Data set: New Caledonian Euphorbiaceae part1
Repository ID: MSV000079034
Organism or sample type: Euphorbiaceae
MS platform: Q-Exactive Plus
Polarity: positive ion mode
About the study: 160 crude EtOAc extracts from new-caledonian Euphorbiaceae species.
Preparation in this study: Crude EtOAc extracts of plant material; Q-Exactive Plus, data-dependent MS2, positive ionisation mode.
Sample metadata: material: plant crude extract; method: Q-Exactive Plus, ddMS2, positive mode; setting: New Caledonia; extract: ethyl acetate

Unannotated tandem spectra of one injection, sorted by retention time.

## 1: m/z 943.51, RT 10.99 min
Ion m/z: 504.2565 509.2320 513.2263 531.2391 535.2114 541.2540 547.2337 553.2214 557.2192 563.2703 567.2326 570.2255 571.1871 572.1907 579.2002 585.2492 605.1890 607.2529 615.1785 616.1826
Relative: 5 14 7 9 24 7 9 13 10 11 8 14 100 19 8 12 7 9 44 7

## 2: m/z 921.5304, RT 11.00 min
Ion m/z: 69.0705 483.2177 493.1792 509.1717 513.2297 519.1946 520.1840 537.2054 538.2103 549.2051 550.2084 555.2062 565.2001 566.2045 575.1842 582.2014 583.2094 593.1952 594.1979 625.2213 626.2250 643.2294
Relative: 9 14 17 7 8 81 13 49 11 71 13 14 100 20 41 10 25 80 16 79 18 10

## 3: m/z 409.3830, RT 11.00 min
Ion m/z: 57.0705 69.0704 81.0704 83.0859 93.0702 95.0859 97.1017 107.0859 109.1014 119.0846 121.1013 123.1168 133.1013 135.1170 137.1324 149.1328 161.1321 163.1478 177.1639 189.1645 191.1796 231.2095
Relative: 7 25 65 8 17 100 8 28 59 9 34 26 7 35 58 32 9 20 7 7 10 18

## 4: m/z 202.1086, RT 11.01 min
Ion m/z: 79.0296 93.0451 120.0558 121.0641 134.0712 161.0822 162.0871 179.0931 202.1090
Relative: 5 6 15 5 5 100 5 5 12
